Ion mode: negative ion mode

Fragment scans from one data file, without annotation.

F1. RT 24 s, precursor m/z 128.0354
# ++++ (above 50% of base peak)
128.0355
# +++ (20-50%)
85.0295

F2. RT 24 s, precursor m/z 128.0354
# ++++ (above 50% of base peak)
128.0353
# +++ (20-50%)
85.0294

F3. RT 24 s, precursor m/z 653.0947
# ++++ (above 50% of base peak)
191.0196; 310.9782
# +++ (20-50%)
111.0088
# ++ (5-20%)
202.0788

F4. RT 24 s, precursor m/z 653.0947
# ++++ (above 50% of base peak)
191.0197; 310.9782
# +++ (20-50%)
111.0088; 202.0788

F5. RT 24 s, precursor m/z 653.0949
# ++++ (above 50% of base peak)
653.0947

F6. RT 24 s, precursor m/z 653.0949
# ++++ (above 50% of base peak)
191.0198; 310.9785
# +++ (20-50%)
111.0089
# ++ (5-20%)
202.0788

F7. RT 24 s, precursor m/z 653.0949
# ++++ (above 50% of base peak)
191.0199; 310.9784
# +++ (20-50%)
111.0089
# ++ (5-20%)
202.0788

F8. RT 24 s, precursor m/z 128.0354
# ++++ (above 50% of base peak)
128.0355
# ++ (5-20%)
85.0295

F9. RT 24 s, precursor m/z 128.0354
# ++++ (above 50% of base peak)
128.0354
# ++ (5-20%)
85.0295

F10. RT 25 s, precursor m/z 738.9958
# ++++ (above 50% of base peak)
738.9959

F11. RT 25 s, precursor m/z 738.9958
# ++++ (above 50% of base peak)
448.9918
# +++ (20-50%)
344.9808; 546.9658
# ++ (5-20%)
191.0194; 202.0788; 240.9702; 300.9915; 354.9324; 641.0192
# + (below 5%)
250.9216; 282.9809; 449.9945

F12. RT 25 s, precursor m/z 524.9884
# ++++ (above 50% of base peak)
524.9882

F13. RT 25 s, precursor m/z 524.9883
# ++++ (above 50% of base peak)
191.0198
# ++ (5-20%)
111.0088; 192.0231; 202.0788; 405.0285
# + (below 5%)
173.0092; 391.0322

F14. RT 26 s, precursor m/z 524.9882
# ++++ (above 50% of base peak)
191.0198; 332.9542; 427.0104
# +++ (20-50%)
111.0088

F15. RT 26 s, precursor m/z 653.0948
# ++++ (above 50% of base peak)
191.0199; 310.9786
# +++ (20-50%)
111.0089
# ++ (5-20%)
202.0788

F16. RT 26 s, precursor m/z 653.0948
# ++++ (above 50% of base peak)
191.0197; 310.9782
# +++ (20-50%)
111.0088
# ++ (5-20%)
202.0788

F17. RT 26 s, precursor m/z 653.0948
# ++++ (above 50% of base peak)
191.0199; 310.9782
# +++ (20-50%)
111.0089; 202.0788

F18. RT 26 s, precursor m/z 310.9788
# ++++ (above 50% of base peak)
128.0354; 310.9788
# +++ (20-50%)
132.0303

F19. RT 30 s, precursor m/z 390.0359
# ++++ (above 50% of base peak)
390.0359

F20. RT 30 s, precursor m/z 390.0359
# ++++ (above 50% of base peak)
390.0365
# +++ (20-50%)
111.0088
# ++ (5-20%)
216.0195

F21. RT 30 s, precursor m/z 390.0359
# ++++ (above 50% of base peak)
390.0359
# +++ (20-50%)
111.0088
# ++ (5-20%)
202.0788; 216.0194

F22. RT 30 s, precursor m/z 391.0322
# ++++ (above 50% of base peak)
391.0327
# +++ (20-50%)
111.0088
# ++ (5-20%)
202.0788; 217.0161
# + (below 5%)
191.0197

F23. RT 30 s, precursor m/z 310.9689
# ++++ (above 50% of base peak)
310.9691

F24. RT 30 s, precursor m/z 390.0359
# ++++ (above 50% of base peak)
111.0089
# +++ (20-50%)
390.0365
# ++ (5-20%)
85.0295; 202.0788; 216.0197

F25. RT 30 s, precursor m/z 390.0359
# ++++ (above 50% of base peak)
111.0089; 390.0363

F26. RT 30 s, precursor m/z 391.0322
# ++++ (above 50% of base peak)
111.0088; 391.0327
# ++ (5-20%)
85.0295; 202.0788; 217.0161

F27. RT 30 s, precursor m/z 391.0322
# ++++ (above 50% of base peak)
111.0088; 391.0325
# ++ (5-20%)
202.0788; 217.0159

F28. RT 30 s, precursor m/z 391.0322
# ++++ (above 50% of base peak)
111.0089; 391.0328
# ++ (5-20%)
202.0788; 217.0161

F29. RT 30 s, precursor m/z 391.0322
# ++++ (above 50% of base peak)
111.0089; 391.0330
# ++ (5-20%)
202.0788; 217.0163

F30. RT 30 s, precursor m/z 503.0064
# ++++ (above 50% of base peak)
111.0089; 191.0198; 202.0788
# +++ (20-50%)
87.0088; 206.9556; 405.0266

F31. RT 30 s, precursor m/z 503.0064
# ++++ (above 50% of base peak)
111.0089; 191.0198; 202.0788

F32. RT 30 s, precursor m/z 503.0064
# ++++ (above 50% of base peak)
111.0088; 191.0198; 202.0788

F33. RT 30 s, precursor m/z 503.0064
# ++++ (above 50% of base peak)
111.0088; 191.0197; 202.0788

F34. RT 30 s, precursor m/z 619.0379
# ++++ (above 50% of base peak)
87.0088; 111.0089; 191.0198; 427.0105

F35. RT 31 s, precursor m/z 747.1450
# ++++ (above 50% of base peak)
111.0088; 191.0197

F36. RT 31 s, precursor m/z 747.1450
# ++++ (above 50% of base peak)
111.0089

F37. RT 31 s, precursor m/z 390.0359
# ++++ (above 50% of base peak)
390.0366
# +++ (20-50%)
111.0090
# ++ (5-20%)
202.0788; 216.0198
# + (below 5%)
217.0162

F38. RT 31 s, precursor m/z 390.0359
# ++++ (above 50% of base peak)
390.0363
# +++ (20-50%)
111.0088
# ++ (5-20%)
202.0788; 216.0194
# + (below 5%)
217.0163

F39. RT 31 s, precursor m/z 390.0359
# ++++ (above 50% of base peak)
390.0365
# +++ (20-50%)
111.0089
# ++ (5-20%)
202.0788; 216.0196

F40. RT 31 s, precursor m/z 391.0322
# ++++ (above 50% of base peak)
391.0328
# +++ (20-50%)
111.0088
# ++ (5-20%)
202.0788; 217.0162
# + (below 5%)
191.0198

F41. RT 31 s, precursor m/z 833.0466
# ++++ (above 50% of base peak)
833.0467

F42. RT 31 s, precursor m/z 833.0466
# ++++ (above 50% of base peak)
448.9919
# +++ (20-50%)
344.9810; 641.0187
# ++ (5-20%)
202.0788; 240.9706; 300.9921
# + (below 5%)
449.9956

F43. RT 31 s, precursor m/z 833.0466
# ++++ (above 50% of base peak)
448.9923
# +++ (20-50%)
344.9813; 641.0191
# ++ (5-20%)
202.0788

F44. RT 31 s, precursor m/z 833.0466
# ++++ (above 50% of base peak)
448.9920
# +++ (20-50%)
344.9811; 641.0188
# ++ (5-20%)
202.0788

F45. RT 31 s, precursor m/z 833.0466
# ++++ (above 50% of base peak)
448.9914
# +++ (20-50%)
344.9804; 641.0176

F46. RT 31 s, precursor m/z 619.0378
# ++++ (above 50% of base peak)
191.0198
# ++ (5-20%)
111.0088; 192.0231; 405.0285
# + (below 5%)
173.0092; 619.0378

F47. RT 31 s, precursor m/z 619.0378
# ++++ (above 50% of base peak)
427.0103
# +++ (20-50%)
191.0197
# ++ (5-20%)
111.0088; 202.0788
# + (below 5%)
87.0088; 218.9896; 322.9987; 408.9985; 428.0140

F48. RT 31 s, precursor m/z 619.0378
# ++++ (above 50% of base peak)
427.0103
# +++ (20-50%)
191.0197
# ++ (5-20%)
111.0088; 202.0788

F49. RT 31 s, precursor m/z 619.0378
# ++++ (above 50% of base peak)
427.0102
# +++ (20-50%)
191.0197
# ++ (5-20%)
111.0088; 202.0788

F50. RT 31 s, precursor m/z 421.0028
# ++++ (above 50% of base peak)
191.0198
# ++ (5-20%)
192.0231; 405.0285

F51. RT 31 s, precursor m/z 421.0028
# ++++ (above 50% of base peak)
191.0197
# +++ (20-50%)
111.0088
# ++ (5-20%)
202.0788
